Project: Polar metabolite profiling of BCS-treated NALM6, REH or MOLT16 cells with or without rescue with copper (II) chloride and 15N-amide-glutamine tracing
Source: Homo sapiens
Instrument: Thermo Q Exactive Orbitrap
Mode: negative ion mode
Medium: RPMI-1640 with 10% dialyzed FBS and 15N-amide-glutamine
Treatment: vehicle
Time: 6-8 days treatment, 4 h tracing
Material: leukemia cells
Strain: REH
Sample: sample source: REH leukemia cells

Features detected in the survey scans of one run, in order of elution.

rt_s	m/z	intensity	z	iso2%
512	231.032	2.4e5	-	-
514	364.042	1.3e6	-	-
514	361.023	4.4e5	-	-
514	222.993	4.3e5	-	-
514	226.013	4.0e5	-	-
514	350.042	2.9e5	-	-
514	385.052	2.8e5	-	-
514	305.033	2.5e5	-	-
514	435.059	2.2e5	-	-
514	380.065	2.1e5	-	-
514	423.005	2.1e5	1	-
514	311.052	2.0e5	-	-
514	335.060	2.0e5	-	-
514	377.001	1.9e5	-	-
514	587.997	1.9e5	-	-
514	418.043	1.8e5	-	-
514	398.058	1.8e5	-	-
514	347.044	1.7e5	-	-
514	422.006	1.5e5	-	-
514	379.069	1.5e5	-	-
518	362.042	2.2e6	-	-
518	379.033	1.4e6	-	-
518	144.970	1.1e6	-	-
518	409.044	7.7e5	-	-
518	222.992	3.9e5	-	-
518	235.047	3.2e5	-	-
518	269.879	2.9e5	-	-
518	405.029	2.9e5	-	-
518	281.028	2.3e5	-	-
518	408.060	2.2e5	-	-
518	408.047	2.2e5	-	-
518	297.023	2.2e5	-	-
518	350.054	2.0e5	-	-
518	262.057	1.7e5	-	-
518	359.024	1.7e5	-	-
518	328.992	1.5e5	-	-
519	276.988	2.1e6	-	-
519	350.976	2.0e6	-	-
519	275.980	1.5e6	-	-
519	303.976	1.5e6	-	-
519	273.977	1.4e6	-	-
519	426.938	1.2e6	1	13
519	364.992	1.1e6	-	-
519	261.981	6.9e5	-	-
519	586.993	4.2e5	-	-
519	277.944	3.7e5	-	-
519	394.761	3.6e5	-	-
519	395.178	3.2e5	-	-
519	245.972	2.6e5	-	-
519	398.956	2.4e5	-	-
519	410.960	2.1e5	-	-
519	274.001	1.9e5	-	-
520	283.026	1.6e5	-	-
521	378.037	3.2e5	-	-
521	406.044	2.8e5	-	-
521	305.033	1.7e5	-	-
521	515.090	1.5e5	-	-
522	323.044	3.4e5	1	-
522	423.060	3.2e5	-	-
522	380.037	1.7e5	-	-
523	281.052	6.3e5	-	-
523	339.047	1.9e5	-	-
523	322.047	1.8e5	-	-
524	139.986	7.9e5	-	-
524	395.063	2.7e5	-	-
526	99.009	2.1e6	-	-
526	231.063	2.1e6	1	-
526	309.047	1.8e6	-	-
526	242.081	1.6e6	1	-
526	292.073	1.3e6	1	-
526	323.063	9.3e5	-	-
526	145.024	8.6e5	-	-
526	231.052	7.3e5	1	-
526	305.052	7.2e5	-	-
526	144.970	6.8e5	-	-
526	234.063	5.9e5	1	-
526	355.052	5.8e5	-	-
526	307.032	5.7e5	-	-
526	402.118	5.4e5	-	-
526	281.052	4.5e5	-	-
526	226.014	4.2e5	-	-
526	325.042	3.8e5	-	-
526	371.047	3.8e5	-	-
526	333.045	3.7e5	-	-
526	262.057	3.5e5	-	-
526	423.090	3.3e5	-	-
526	401.057	2.5e5	-	-
526	391.090	2.2e5	-	-
526	237.063	2.0e5	-	-
526	366.971	1.8e5	-	-
526	317.050	1.6e5	-	-
526	302.052	1.6e5	-	-
527	439.149	7.4e5	1	-
527	397.079	4.1e5	-	-
527	448.124	3.6e5	1	-
527	506.982	2.1e5	-	-
527	375.086	1.5e5	-	-
528	339.096	2.0e5	-	-
530	145.009	1.1e6	-	-
530	164.985	3.6e5	-	-
